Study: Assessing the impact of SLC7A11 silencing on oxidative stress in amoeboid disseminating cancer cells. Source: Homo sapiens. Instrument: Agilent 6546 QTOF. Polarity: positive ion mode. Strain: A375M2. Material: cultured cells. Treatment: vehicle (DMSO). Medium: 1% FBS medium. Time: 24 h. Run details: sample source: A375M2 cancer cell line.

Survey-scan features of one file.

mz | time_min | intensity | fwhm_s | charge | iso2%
242.000 | 3.90 | 1.6e4 | 14 | - | -
136.930 | 3.92 | 3.1e4 | 32 | - | -
102.942 | 3.92 | 6.5e3 | 20 | - | -
120.953 | 3.95 | 6.5e3 | 30 | - | -
109.991 | 3.97 | 8.4e3 | 24 | - | -
246.933 | 4.02 | 6.1e3 | 16 | - | -
236.899 | 4.09 | 8.8e3 | 17 | - | -
200.928 | 4.09 | 7.1e3 | 19 | - | -
112.111 | 4.10 | 1.5e4 | 10 | - | -
196.906 | 4.10 | 1.4e4 | 21 | - | -
273.037 | 4.12 | 1.8e4 | 6 | - | -
328.269 | 4.14 | 3.5e4 | 10 | 1 | 5
271.211 | 4.14 | 2.8e4 | 12 | 1 | -
129.138 | 4.14 | 2.3e4 | 10 | 1 | -
138.973 | 4.14 | 7.4e3 | 8 | - | -
160.981 | 4.14 | 6.4e3 | 7 | - | -
218.938 | 4.15 | 1.5e4 | 15 | - | -
214.153 | 4.15 | 1.4e4 | 5 | - | -
176.946 | 4.15 | 1.3e4 | 5 | - | -
182.963 | 4.15 | 1.1e4 | 7 | - | -
281.122 | 4.15 | 9.5e3 | 9 | - | -
116.967 | 4.15 | 8.7e3 | 5 | - | -
132.956 | 4.15 | 8.6e3 | 5 | - | -
128.985 | 4.15 | 7.7e3 | 4 | - | -
100.990 | 4.15 | 6.9e3 | 8 | - | -
351.993 | 4.15 | 6.8e3 | 5 | - | -
340.269 | 4.15 | 6.7e3 | 9 | - | -
294.140 | 4.15 | 5.5e3 | 5 | - | -
202.179 | 4.17 | 2.0e4 | 8 | 1 | -
385.072 | 4.17 | 2.0e4 | 7 | 1 | -
232.977 | 4.17 | 1.9e4 | 5 | - | -
134.978 | 4.17 | 1.6e4 | 6 | - | -
330.011 | 4.17 | 1.3e4 | 6 | - | -
139.023 | 4.17 | 1.3e4 | 8 | - | -
292.956 | 4.17 | 1.2e4 | 5 | - | -
170.011 | 4.17 | 1.1e4 | 8 | - | -
427.006 | 4.17 | 1.0e4 | 11 | - | -
188.988 | 4.17 | 9.5e3 | 6 | - | -
115.122 | 4.17 | 9.1e3 | 4 | - | -
368.972 | 4.17 | 8.7e3 | 6 | - | -
389.048 | 4.17 | 8.7e3 | 8 | - | -
102.090 | 4.17 | 8.1e3 | 6 | - | -
258.978 | 4.17 | 7.9e3 | 6 | - | -
330.927 | 4.17 | 7.7e3 | 8 | - | -
173.010 | 4.17 | 7.1e3 | 6 | - | -
379.055 | 4.17 | 6.5e3 | 4 | - | -
167.018 | 4.17 | 6.4e3 | 6 | - | -
211.007 | 4.17 | 6.1e3 | 5 | - | -
198.036 | 4.19 | 3.5e4 | 6 | - | -
236.996 | 4.19 | 3.0e4 | 6 | - | -
106.064 | 4.19 | 1.9e4 | 6 | - | -
192.997 | 4.19 | 1.2e4 | 6 | - | -
230.980 | 4.19 | 8.1e3 | 5 | - | -
331.013 | 4.19 | 7.6e3 | 5 | - | -
428.008 | 4.19 | 7.5e3 | 6 | - | -
254.996 | 4.19 | 7.4e3 | 5 | - | -
110.070 | 4.19 | 5.6e3 | 8 | - | -
158.153 | 4.20 | 3.1e4 | 7 | 1 | -
405.024 | 4.20 | 2.7e4 | 8 | - | -
509.039 | 4.20 | 1.6e4 | 6 | - | -
118.085 | 4.20 | 1.6e4 | 6 | - | -
423.006 | 4.20 | 1.5e4 | 5 | - | -
503.022 | 4.20 | 1.5e4 | 5 | 1 | -
464.062 | 4.20 | 1.5e4 | 7 | - | -
105.000 | 4.20 | 1.4e4 | 5 | - | -
406.027 | 4.20 | 1.3e4 | 7 | - | -
248.030 | 4.20 | 1.2e4 | 4 | - | -
314.205 | 4.20 | 9.8e3 | 7 | - | -
406.943 | 4.20 | 7.9e3 | 5 | - | -
407.029 | 4.20 | 7.9e3 | 5 | - | -
123.067 | 4.20 | 7.8e3 | 6 | - | -
241.078 | 4.20 | 7.7e3 | 7 | - | -
111.007 | 4.20 | 7.2e3 | 6 | - | -
235.118 | 4.20 | 6.7e3 | 6 | - | -
124.990 | 4.20 | 6.3e3 | 7 | - | -
144.101 | 4.20 | 6.3e3 | 9 | - | -
407.042 | 4.20 | 6.2e3 | 4 | - | -
448.084 | 4.20 | 6.0e3 | 7 | - | -
444.986 | 4.20 | 6.0e3 | 4 | - | -
451.007 | 4.20 | 5.6e3 | 5 | - | -
390.049 | 4.20 | 5.4e3 | 7 | - | -
465.064 | 4.22 | 1.4e4 | 5 | - | -
400.118 | 4.22 | 1.3e4 | 4 | - | -
731.101 | 4.22 | 1.2e4 | 5 | - | -
138.065 | 4.22 | 1.0e4 | 7 | - | -
635.132 | 4.22 | 9.8e3 | 6 | - | -
186.021 | 4.22 | 8.6e3 | 5 | - | -
629.116 | 4.22 | 7.6e3 | 7 | - | -
195.001 | 4.22 | 7.5e3 | 6 | - | -
258.143 | 4.22 | 7.0e3 | 13 | - | -
775.065 | 4.22 | 6.9e3 | 5 | - | -
781.081 | 4.22 | 6.3e3 | 5 | - | -
255.132 | 4.22 | 6.2e3 | 7 | - | -
379.062 | 4.22 | 6.1e3 | 5 | - | -
737.117 | 4.22 | 6.0e3 | 4 | - | -
204.031 | 4.22 | 5.9e3 | 4 | - | -
613.148 | 4.22 | 5.7e3 | 6 | - | -
330.200 | 4.22 | 5.7e3 | 9 | - | -
545.091 | 4.24 | 3.5e4 | 8 | 1 | -
795.151 | 4.24 | 2.9e4 | 6 | 1 | 24
259.073 | 4.24 | 2.3e4 | 14 | - | -
213.068 | 4.24 | 2.0e4 | 14 | - | -
241.153 | 4.24 | 2.0e4 | 9 | 1 | -
209.058 | 4.24 | 1.7e4 | 13 | - | -
811.115 | 4.24 | 1.6e4 | 9 | 1 | 27
817.135 | 4.24 | 1.6e4 | 6 | 1 | -
370.102 | 4.24 | 1.5e4 | 27 | - | -
178.016 | 4.24 | 1.4e4 | 11 | - | -
181.096 | 4.24 | 1.3e4 | 19 | - | -
839.117 | 4.24 | 1.3e4 | 8 | 1 | 37
284.005 | 4.24 | 1.1e4 | 5 | - | -
833.100 | 4.24 | 1.1e4 | 8 | 1 | 35
1023.229 | 4.24 | 1.0e4 | 6 | 1 | 41
583.048 | 4.24 | 8.5e3 | 9 | - | -
1045.210 | 4.24 | 7.8e3 | 6 | - | -
1061.176 | 4.24 | 7.2e3 | 6 | - | -
233.057 | 4.24 | 7.1e3 | 13 | - | -
1067.188 | 4.24 | 5.9e3 | 6 | - | -
112.021 | 4.24 | 5.9e3 | 4 | - | -
577.031 | 4.24 | 5.9e3 | 8 | - | -
281.088 | 4.24 | 5.8e3 | 8 | - | -
116.070 | 4.24 | 5.7e3 | 11 | - | -
313.148 | 4.24 | 5.7e3 | 5 | - | -
1089.176 | 4.24 | 5.6e3 | 5 | - | -
130.097 | 4.25 | 2.4e4 | 12 | - | -
827.083 | 4.25 | 1.6e4 | 7 | - | -
304.987 | 4.25 | 1.3e4 | 18 | - | -
235.073 | 4.25 | 9.9e3 | 10 | - | -
237.133 | 4.25 | 9.6e3 | 13 | - | -
225.017 | 4.25 | 8.2e3 | 17 | - | -
158.091 | 4.25 | 8.1e3 | 8 | - | -
256.175 | 4.25 | 7.7e3 | 9 | - | -
751.189 | 4.25 | 7.5e3 | 7 | - | -
1039.198 | 4.25 | 6.8e3 | 7 | - | -
555.047 | 4.25 | 6.5e3 | 9 | - | -
334.104 | 4.25 | 6.2e3 | 8 | - | -
293.007 | 4.25 | 5.6e3 | 17 | - | -
402.079 | 4.27 | 2.4e4 | 7 | 1 | 22
127.086 | 4.27 | 2.0e4 | 18 | - | -
183.112 | 4.27 | 1.6e4 | 14 | - | -
283.138 | 4.27 | 1.5e4 | 10 | 1 | -
203.221 | 4.27 | 1.1e4 | 9 | - | -
257.055 | 4.27 | 1.1e4 | 11 | - | -
450.989 | 4.27 | 1.0e4 | 15 | - | -
668.116 | 4.27 | 8.7e3 | 6 | 1 | -
355.042 | 4.27 | 8.5e3 | 5 | - | -
951.267 | 4.27 | 7.6e3 | 7 | 1 | -
701.206 | 4.27 | 7.4e3 | 7 | - | -
451.146 | 4.29 | 2.5e4 | 10 | 1 | 11
311.005 | 4.29 | 2.1e4 | 14 | 1 | -
167.996 | 4.29 | 1.9e4 | 7 | - | -
368.074 | 4.29 | 1.9e4 | 6 | 1 | -
215.101 | 4.29 | 1.8e4 | 15 | 1 | -
100.038 | 4.29 | 1.8e4 | 16 | - | -
121.990 | 4.29 | 1.7e4 | 7 | - | -
739.153 | 4.29 | 1.6e4 | 11 | 1 | 22
140.001 | 4.29 | 1.5e4 | 8 | - | -
274.039 | 4.29 | 1.1e4 | 19 | - | -
715.038 | 4.29 | 9.6e3 | 13 | 1 | -
440.039 | 4.29 | 7.9e3 | 5 | - | -
214.001 | 4.29 | 7.9e3 | 7 | - | -
352.096 | 4.29 | 7.6e3 | 6 | - | -
449.012 | 4.29 | 6.5e3 | 17 | - | -
174.012 | 4.29 | 6.1e3 | 5 | - | -
547.096 | 4.29 | 5.9e3 | 8 | - | -
328.269 | 4.31 | 2.4e4 | 43 | - | -
511.075 | 4.31 | 1.9e4 | 11 | 1 | -
224.071 | 4.31 | 1.4e4 | 18 | - | -
449.001 | 4.31 | 8.1e3 | 16 | - | -
143.117 | 4.31 | 6.7e3 | 24 | - | -
322.147 | 4.31 | 6.4e3 | 10 | - | -
777.099 | 4.31 | 6.3e3 | 8 | - | -
783.116 | 4.31 | 5.9e3 | 8 | - | -
390.056 | 4.31 | 5.4e3 | 11 | - | -
473.116 | 4.32 | 1.6e4 | 11 | 1 | 33
173.091 | 4.32 | 1.5e4 | 13 | - | -
517.092 | 4.32 | 1.3e4 | 12 | 1 | -
156.092 | 4.32 | 1.3e4 | 14 | - | -
703.376 | 4.32 | 1.0e4 | 12 | 1 | -
153.101 | 4.32 | 7.5e3 | 22 | - | -
423.134 | 4.32 | 7.2e3 | 14 | 1 | -
495.098 | 4.32 | 6.3e3 | 10 | - | -
291.020 | 4.32 | 6.1e3 | 17 | - | -
113.077 | 4.34 | 1.6e4 | 17 | - | -
486.958 | 4.34 | 1.0e4 | 18 | - | -
101.070 | 4.34 | 9.2e3 | 22 | - | -
246.053 | 4.34 | 6.7e3 | 18 | - | -
439.111 | 4.36 | 3.3e4 | 12 | 1 | -
254.184 | 4.36 | 2.4e4 | 20 | 1 | -
227.032 | 4.36 | 9.2e3 | 17 | - | -
464.977 | 4.37 | 2.4e4 | 23 | - | -
127.050 | 4.37 | 1.3e4 | 15 | - | -
239.041 | 4.37 | 8.5e3 | 23 | - | -
461.093 | 4.37 | 7.6e3 | 17 | - | -
610.082 | 4.39 | 1.5e4 | 9 | 1 | 15
194.043 | 4.41 | 8.1e3 | 14 | - | -
401.006 | 4.41 | 8.0e3 | 19 | - | -
304.064 | 4.41 | 7.3e3 | 14 | - | -
414.995 | 4.42 | 2.6e4 | 21 | 1 | -
560.099 | 4.42 | 9.1e3 | 12 | 1 | -
502.924 | 4.42 | 6.2e3 | 21 | - | -
322.075 | 4.44 | 2.7e4 | 12 | - | -
366.038 | 4.44 | 1.4e4 | 13 | 1 | -
166.016 | 4.44 | 5.4e3 | 23 | - | -
258.059 | 4.44 | 5.4e3 | 15 | - | -
360.022 | 4.46 | 1.2e4 | 15 | 1 | -
269.059 | 4.46 | 6.1e3 | 29 | - | -
129.101 | 4.47 | 2.2e4 | 26 | - | -
452.942 | 4.47 | 8.5e3 | 23 | - | -
535.984 | 4.47 | 6.6e3 | 48 | 1 | -
237.083 | 4.49 | 2.1e4 | 22 | 1 | -
212.052 | 4.49 | 9.8e3 | 24 | - | -
436.976 | 4.52 | 1.2e4 | 21 | 1 | -
458.958 | 4.52 | 6.5e3 | 22 | - | -
221.018 | 4.59 | 5.5e3 | 25 | - | -
327.077 | 4.61 | 1.2e4 | 54 | - | -
112.111 | 4.62 | 1.6e4 | 35 | - | -
129.138 | 4.66 | 2.5e4 | 24 | - | -
252.864 | 4.66 | 5.9e3 | 135 | - | -
275.060 | 4.71 | 1.5e4 | 41 | - | -
102.942 | 4.72 | 5.9e3 | 118 | - | -
302.890 | 4.74 | 6.3e3 | 50 | - | -
298.868 | 4.77 | 1.0e4 | 31 | - | -
258.880 | 4.84 | 6.9e3 | 57 | - | -
236.898 | 4.91 | 3.1e4 | 143 | - | -
271.124 | 4.92 | 5.8e3 | 5 | - | -
136.061 | 4.94 | 2.9e4 | 69 | 1 | -
484.273 | 4.94 | 1.5e4 | 7 | 1 | -
152.056 | 4.94 | 1.3e4 | 5 | - | -
340.269 | 4.94 | 1.2e4 | 6 | 1 | -
348.068 | 4.94 | 1.1e4 | 6 | - | -
361.180 | 4.94 | 7.1e3 | 6 | - | -
157.096 | 4.96 | 2.3e4 | 41 | 1 | -
466.986 | 4.96 | 8.2e3 | 44 | - | -
213.085 | 4.97 | 1.7e4 | 35 | 1 | -
195.111 | 4.97 | 1.1e4 | 6 | - | -
342.894 | 4.97 | 1.1e4 | 9 | - | -
326.917 | 4.97 | 6.2e3 | 8 | - | -
269.051 | 4.97 | 5.5e3 | 31 | - | -
304.948 | 4.99 | 1.2e4 | 8 | - | -
232.099 | 4.99 | 7.3e3 | 27 | - | -
620.968 | 4.99 | 5.8e3 | 37 | - | -
348.911 | 4.99 | 5.3e3 | 8 | - | -
445.006 | 5.01 | 1.8e4 | 38 | 1 | -
326.929 | 5.01 | 8.5e3 | 8 | - | -
128.985 | 5.01 | 6.2e3 | 8 | - | -
196.915 | 5.02 | 1.0e4 | 32 | - | -
100.990 | 5.02 | 6.2e3 | 7 | - | -
524.189 | 5.04 | 3.2e4 | 19 | 1 | 9
198.036 | 5.04 | 1.7e4 | 6 | - | -
389.963 | 5.04 | 9.4e3 | 7 | - | -
230.889 | 5.04 | 8.7e3 | 124 | - | -
280.089 | 5.06 | 2.5e4 | 20 | 1 | -
242.915 | 5.06 | 1.1e4 | 140 | - | -
183.083 | 5.06 | 9.5e3 | 15 | - | -
116.033 | 5.06 | 5.7e3 | 23 | - | -
396.884 | 5.06 | 5.5e3 | 10 | - | -
148.046 | 5.07 | 7.5e3 | 23 | - | -
182.089 | 5.07 | 7.1e3 | 22 | - | -
112.038 | 5.07 | 5.5e3 | 36 | - | -
107.048 | 5.09 | 2.1e4 | 26 | - | -
195.075 | 5.09 | 7.0e3 | 31 | - | -
105.044 | 5.11 | 1.8e4 | 24 | - | -
167.080 | 5.11 | 1.2e4 | 42 | - | -
145.048 | 5.11 | 5.5e3 | 8 | - | -
137.059 | 5.12 | 1.2e4 | 27 | - | -
119.056 | 5.12 | 8.7e3 | 27 | - | -
395.989 | 5.12 | 8.2e3 | 25 | - | -
396.893 | 5.12 | 7.2e3 | 41 | - | -
121.064 | 5.14 | 2.7e4 | 25 | - | -
118.064 | 5.14 | 1.7e4 | 22 | - | -
103.053 | 5.14 | 1.5e4 | 22 | 1 | 12
134.026 | 5.14 | 7.6e3 | 69 | - | -
466.318 | 5.14 | 6.3e3 | 31 | - | -
117.056 | 5.14 | 6.0e3 | 25 | - | -
144.101 | 5.14 | 5.3e3 | 10 | - | -
204.062 | 5.16 | 8.2e3 | 24 | - | -
214.926 | 5.17 | 1.4e4 | 45 | - | -
255.131 | 5.17 | 1.1e4 | 10 | - | -
428.034 | 5.19 | 1.7e4 | 31 | 1 | -
226.153 | 5.19 | 6.0e3 | 16 | - | -
133.031 | 5.24 | 1.3e4 | 10 | - | -
465.981 | 5.24 | 9.2e3 | 34 | - | -
686.094 | 5.24 | 5.9e3 | 19 | - | -
123.053 | 5.26 | 3.1e4 | 25 | - | -
465.316 | 5.26 | 2.3e4 | 29 | - | -
450.015 | 5.26 | 9.0e3 | 42 | 1 | -
150.056 | 5.26 | 8.9e3 | 18 | - | -
104.052 | 5.26 | 7.7e3 | 10 | - | -
664.112 | 5.27 | 1.9e4 | 19 | 1 | 12
196.915 | 5.27 | 9.8e3 | 8 | - | -
199.070 | 5.27 | 8.8e3 | 37 | - | -
212.878 | 5.32 | 5.4e3 | 79 | - | -
428.826 | 5.41 | 2.3e4 | 118 | - | -
140.949 | 5.41 | 1.0e4 | 116 | - | -
154.964 | 5.42 | 1.2e4 | 33 | - | -
126.935 | 5.42 | 7.2e3 | 115 | - | -
198.939 | 5.44 | 2.3e4 | 134 | - | -
121.050 | 5.44 | 7.1e3 | 44 | - | -
412.860 | 5.47 | 2.4e4 | 130 | - | -
352.908 | 5.47 | 1.0e4 | 26 | - | -
610.804 | 5.47 | 6.4e3 | 66 | - | -
450.809 | 5.47 | 5.7e3 | 84 | - | -
271.211 | 5.49 | 1.7e4 | 25 | - | -
196.916 | 5.49 | 1.1e4 | 28 | - | -
588.821 | 5.49 | 8.7e3 | 117 | - | -
376.891 | 5.49 | 8.4e3 | 120 | - | -
632.787 | 5.49 | 5.5e3 | 98 | - | -
210.104 | 5.49 | 5.3e3 | 11 | - | -
434.843 | 5.51 | 1.3e4 | 123 | - | -
180.929 | 5.52 | 1.5e4 | 134 | - | -
368.874 | 5.54 | 1.2e4 | 47 | - | -
218.888 | 5.54 | 8.8e3 | 91 | - | -
372.869 | 5.56 | 8.5e3 | 113 | - | -
414.839 | 5.56 | 6.4e3 | 66 | - | -
330.927 | 5.57 | 2.1e4 | 43 | - | -
352.897 | 5.57 | 6.5e3 | 21 | - | -
110.974 | 5.61 | 1.5e4 | 68 | - | -
290.018 | 5.64 | 1.0e4 | 16 | - | -
158.968 | 5.64 | 6.8e3 | 130 | - | -
252.142 | 5.66 | 9.1e3 | 96 | - | -
405.025 | 5.67 | 7.5e3 | 15 | - | -
304.987 | 5.67 | 5.3e3 | 14 | - | -
273.037 | 5.69 | 2.5e4 | 17 | 1 | 22
449.013 | 5.69 | 6.6e3 | 10 | - | -
678.887 | 5.69 | 5.8e3 | 18 | - | -
486.958 | 5.71 | 1.2e4 | 16 | 1 | -
449.001 | 5.71 | 9.9e3 | 18 | 1 | 45
640.940 | 5.71 | 8.0e3 | 16 | - | -
362.983 | 5.71 | 7.9e3 | 78 | - | -
508.943 | 5.71 | 7.0e3 | 7 | - | -
291.011 | 5.71 | 5.9e3 | 16 | - | -
209.058 | 5.71 | 5.8e3 | 13 | - | -
152.036 | 5.72 | 2.6e4 | 12 | - | -
662.918 | 5.72 | 6.1e3 | 21 | - | -
274.052 | 5.74 | 1.0e4 | 15 | - | -
502.925 | 5.74 | 7.9e3 | 16 | - | -
470.992 | 5.74 | 6.0e3 | 19 | - | -
256.110 | 5.76 | 5.7e3 | 10 | - | -
396.883 | 5.79 | 5.4e3 | 7 | - | -
214.926 | 5.84 | 1.4e4 | 16 | - | -
410.816 | 5.84 | 6.3e3 | 85 | - | -
123.054 | 5.87 | 1.4e4 | 7 | - | -
218.909 | 5.87 | 5.6e3 | 81 | - | -
374.902 | 5.89 | 1.4e4 | 115 | - | -
341.109 | 5.89 | 1.0e4 | 10 | - | -
744.076 | 5.89 | 5.4e3 | 5 | - | -
363.090 | 5.92 | 1.4e4 | 11 | - | -
169.105 | 5.92 | 1.2e4 | 57 | - | -
436.976 | 5.92 | 7.2e3 | 13 | - | -
396.895 | 5.94 | 8.9e3 | 53 | - | -
196.916 | 5.96 | 8.9e3 | 10 | - | -
590.956 | 5.96 | 5.8e3 | 15 | - | -
406.942 | 5.97 | 1.9e4 | 11 | - | -
127.086 | 5.97 | 1.3e4 | 15 | - | -
399.018 | 5.97 | 5.4e3 | 12 | - | -
223.068 | 5.99 | 2.6e4 | 14 | 1 | -
414.995 | 5.99 | 2.1e4 | 12 | 1 | -
102.054 | 5.99 | 1.6e4 | 15 | - | -
215.015 | 5.99 | 1.1e4 | 10 | - | -
173.091 | 5.99 | 8.0e3 | 16 | - | -
428.923 | 5.99 | 5.6e3 | 13 | - | -
245.049 | 6.01 | 8.2e3 | 17 | - | -
239.032 | 6.01 | 7.8e3 | 14 | - | -
352.933 | 6.01 | 6.3e3 | 51 | - | -
211.096 | 6.02 | 1.3e4 | 57 | - | -
210.103 | 6.02 | 9.6e3 | 11 | - | -
100.038 | 6.02 | 6.4e3 | 13 | - | -
566.842 | 6.04 | 1.2e4 | 105 | - | -
239.965 | 6.09 | 7.3e3 | 131 | - | -
102.925 | 6.11 | 2.3e4 | 136 | - | -
183.111 | 6.12 | 6.4e3 | 13 | - | -
116.940 | 6.16 | 2.3e4 | 141 | - | -
210.104 | 6.16 | 9.1e3 | 11 | - | -
256.110 | 6.16 | 7.5e3 | 17 | - | -
117.930 | 6.19 | 8.7e3 | 120 | - | -
254.185 | 6.21 | 8.0e3 | 15 | - | -
610.804 | 6.21 | 6.6e3 | 59 | - | -
604.789 | 6.22 | 7.7e3 | 117 | - | -
235.128 | 6.27 | 1.1e4 | 10 | - | -
332.942 | 6.27 | 8.0e3 | 29 | - | -
196.916 | 6.29 | 9.1e3 | 19 | - | -
202.923 | 6.32 | 1.1e4 | 139 | - | -
129.101 | 6.34 | 8.1e3 | 29 | - | -
237.083 | 6.36 | 1.9e4 | 40 | 1 | -
215.101 | 6.36 | 1.3e4 | 27 | - | -
343.959 | 6.37 | 1.0e4 | 11 | - | -
171.112 | 6.39 | 2.9e4 | 20 | 1 | -
456.824 | 6.42 | 6.5e3 | 128 | - | -
529.982 | 6.44 | 6.7e3 | 11 | - | -
529.991 | 6.47 | 7.4e3 | 28 | - | -
396.884 | 6.51 | 5.9e3 | 27 | - | -
214.926 | 6.54 | 1.3e4 | 6 | - | -
721.912 | 6.54 | 6.2e3 | 45 | - | -
545.946 | 6.56 | 1.0e4 | 39 | - | -
529.983 | 6.57 | 8.2e3 | 5 | - | -
567.927 | 6.57 | 7.1e3 | 22 | - | -
529.997 | 6.61 | 5.8e3 | 6 | - | -
664.111 | 6.64 | 8.5e3 | 5 | - | -
112.049 | 6.66 | 1.2e4 | 6 | - | -
